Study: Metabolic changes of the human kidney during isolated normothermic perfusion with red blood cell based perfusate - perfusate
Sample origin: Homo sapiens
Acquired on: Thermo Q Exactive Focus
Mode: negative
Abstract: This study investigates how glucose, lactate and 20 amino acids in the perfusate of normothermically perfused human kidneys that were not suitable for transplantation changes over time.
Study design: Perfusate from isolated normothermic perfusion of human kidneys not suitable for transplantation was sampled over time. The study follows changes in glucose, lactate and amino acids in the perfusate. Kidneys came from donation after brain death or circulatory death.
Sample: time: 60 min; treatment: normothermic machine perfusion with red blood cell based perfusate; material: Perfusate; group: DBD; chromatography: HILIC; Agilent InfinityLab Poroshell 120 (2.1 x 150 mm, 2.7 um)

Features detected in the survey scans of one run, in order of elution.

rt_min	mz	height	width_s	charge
13.93	175.017	2.5e5	6	-
13.93	174.893	2.1e5	8	-
13.93	130.060	3.5e4	5	-
13.94	174.899	5.6e4	3	-
13.95	76.970	6.1e4	5	-
13.95	76.979	3.4e4	15	-
13.96	140.972	3.3e4	18	-
13.97	105.019	1.2e5	46	-
13.98	78.958	2.4e5	7	-
13.98	85.029	5.1e4	10	-
13.98	80.012	3.7e4	40	-
13.99	76.970	5.7e4	2	-
14.00	175.019	2.4e5	10	-
14.00	141.062	3.4e4	41	-
14.02	78.958	2.2e5	3	-
14.05	90.027	4.3e4	48	-
14.05	196.914	6.2e4	3	-
14.05	111.009	6.0e4	39	-
14.06	174.899	6.1e4	4	-
14.06	96.977	6.6e4	4	-
14.07	174.893	1.9e5	6	-
14.10	96.977	7.2e4	6	-
14.12	115.007	2.4e5	40	-
14.12	156.894	3.8e4	46	-
14.13	78.958	2.3e5	9	-
14.14	175.007	4.5e4	5	-
14.15	76.970	5.5e4	9	-
14.16	78.958	2.3e5	3	-
14.18	125.900	4.5e4	11	-
14.18	287.397	3.6e4	2	-
14.19	84.009	5.2e4	20	-
14.20	78.958	2.4e5	5	-
14.20	76.970	5.2e4	2	-
14.22	174.893	1.9e5	2	-
14.22	96.977	7.0e4	4	-
14.23	118.999	4.7e4	4	-
14.23	164.011	3.4e4	14	-
14.25	78.958	2.1e5	5	-
14.25	175.006	4.5e4	4	-
14.26	76.970	5.9e4	8	-
14.26	125.900	4.2e4	6	-
14.27	119.001	4.6e4	3	-
14.29	87.045	5.0e4	54	-
14.29	113.024	3.0e4	28	-
14.29	175.017	2.2e5	5	-
14.29	96.977	6.7e4	4	-
14.29	174.899	5.8e4	19	-
14.30	125.900	3.2e4	4	-
14.32	78.958	2.3e5	7	-
14.32	174.895	2.1e5	5	-
14.32	96.977	7.2e4	1	-
14.33	119.001	4.9e4	4	-
14.33	174.907	4.3e4	7	-
14.35	111.008	6.0e4	16	-
14.36	175.018	2.2e5	10	-
14.36	174.892	9.5e4	2	-
14.36	125.900	4.9e4	4	-
14.36	96.977	8.6e4	6	-
14.36	174.012	6.4e4	371	-
14.39	175.004	4.5e4	2	-
14.42	76.970	5.8e4	6	-
14.43	274.915	3.3e4	6	-
14.44	119.069	5.1e4	10	-
14.45	78.958	2.4e5	19	-
14.45	84.009	5.2e4	38	-
14.47	174.894	2.1e5	10	-
14.47	118.999	4.8e4	8	-
14.47	187.097	3.0e4	22	-
14.48	76.970	5.9e4	4	-
14.48	125.900	4.1e4	3	-
14.49	119.000	4.8e4	3	-
14.51	174.907	3.6e4	6	-
14.52	174.899	5.4e4	9	-
14.54	76.970	6.4e4	5	-
14.55	638.005	8.0e4	239	-
14.55	174.893	1.9e5	6	-
14.55	118.999	4.6e4	6	-
14.57	274.915	3.3e4	4	-
14.60	175.024	3.1e4	5	-
14.62	96.977	7.8e4	21	-
14.63	175.006	3.7e4	19	-
14.63	156.893	3.1e4	5	-
14.64	115.007	2.4e5	28	-
14.64	78.959	2.2e5	14	-
14.64	175.020	1.5e5	2	-
14.64	174.895	2.1e5	2	-
14.64	224.096	6.5e4	407	-
14.64	119.000	5.1e4	2	-
14.65	88.988	1.7e5	231	-
14.66	76.970	6.0e4	6	-
14.66	130.060	3.1e4	4	-
14.67	174.893	1.6e5	1	-
14.67	118.999	4.4e4	3	-
14.67	358.905	4.3e4	12	-
14.68	175.018	2.0e5	4	-
14.68	119.069	5.5e4	28	-
14.68	111.000	5.8e4	83	-
14.70	125.900	4.3e4	14	-
14.71	76.970	5.6e4	7	-
14.73	174.908	3.7e4	6	-
14.74	78.958	2.0e5	3	-
14.74	174.893	2.0e5	2	-
14.74	119.000	5.2e4	5	-
14.77	125.900	3.5e4	5	-
14.77	78.958	2.3e5	7	-
14.77	175.019	1.8e5	3	-
14.77	156.894	3.2e4	10	-
14.78	96.977	7.8e4	2	-
14.78	130.060	3.1e4	6	-
14.78	174.895	1.9e5	4	-
14.78	119.001	5.2e4	4	-
14.81	78.959	1.5e5	5	-
14.81	125.900	3.3e4	4	-
14.82	175.018	2.0e5	6	-
14.83	78.958	2.1e5	3	-
14.83	76.970	5.7e4	12	-
14.86	96.977	7.5e4	6	-
14.86	156.895	3.0e4	6	-
14.88	111.009	6.3e4	33	-
14.88	175.006	4.4e4	22	-
14.89	175.020	1.6e5	2	-
14.91	174.893	1.7e5	5	-
14.91	125.900	3.3e4	6	-
14.91	196.903	3.0e4	2	-
14.92	78.958	2.2e5	10	-
14.92	182.997	3.0e4	115	-
14.93	174.907	4.9e4	9	-
14.93	189.077	3.3e4	73	-
14.93	140.986	8.0e4	79	-
14.94	78.959	1.4e5	1	-
14.94	130.060	3.4e4	8	-
14.96	125.900	4.1e4	3	-
14.97	174.895	1.8e5	4	-
14.99	119.070	5.0e4	2	-
14.99	78.958	1.9e5	2	-
15.00	122.024	3.1e4	33	-
15.01	174.895	1.9e5	6	-
15.01	119.000	5.1e4	9	-
15.01	305.875	4.5e4	9	-
15.02	92.034	2.3e5	101	-
15.03	78.958	2.1e5	3	-
15.05	175.017	1.9e5	7	-
15.07	115.007	2.1e5	6	-
15.08	76.970	6.1e4	4	-
15.08	156.895	3.0e4	6	-
15.09	130.060	3.3e4	10	-
15.09	125.900	4.1e4	10	-
15.10	78.958	1.9e5	2	-
15.10	174.893	1.8e5	3	-
15.12	96.977	7.9e4	16	-
15.14	111.009	7.9e4	54	-
15.14	76.970	6.4e4	14	-
15.16	174.907	3.8e4	10	-
15.16	78.958	2.0e5	9	-
15.18	125.900	3.4e4	4	-
15.21	88.040	5.2e4	108	-
15.22	156.894	3.2e4	9	-
15.23	136.991	6.6e4	96	-
15.23	196.903	3.5e4	15	-
15.24	115.007	2.1e5	6	-
15.26	125.900	4.1e4	5	-
15.27	78.958	1.9e5	8	-
15.27	115.007	1.9e5	2	-
15.27	96.977	7.9e4	7	-
15.28	174.894	1.9e5	6	-
15.28	174.907	3.7e4	8	-
15.28	130.060	3.4e4	9	-
15.29	125.900	4.1e4	3	-
15.30	78.958	1.8e5	7	-
15.32	174.899	5.2e4	6	-
15.33	115.003	3.0e4	29	-
15.34	196.903	4.0e4	8	-
15.34	125.900	3.7e4	3	-
15.35	84.009	4.7e4	23	-
15.36	76.970	5.7e4	4	-
15.37	125.900	3.4e4	2	-
15.38	583.974	5.1e4	71	-
15.40	76.970	5.5e4	1	-
15.40	125.900	3.3e4	5	-
15.40	78.958	1.9e5	7	-
15.40	181.071	3.3e4	76	-
15.42	174.899	5.2e4	4	-
15.43	76.970	5.8e4	3	-
15.43	145.050	3.4e4	29	-
15.45	92.034	2.3e5	45	-
15.46	78.958	1.9e5	9	-
15.46	174.895	1.8e5	13	-
15.48	119.000	5.4e4	5	-
15.49	76.970	5.6e4	3	-
15.50	113.024	3.0e4	24	-
15.51	226.860	2.9e4	83	-
15.52	272.887	2.0e5	250	-
15.52	115.007	2.3e5	52	-
15.53	78.958	1.8e5	6	-
15.53	174.893	1.5e5	2	-
15.54	125.900	3.5e4	9	-
15.58	78.958	1.9e5	11	-
15.58	125.900	4.0e4	6	-
15.59	76.970	7.0e4	7	-
15.59	130.060	3.4e4	24	-
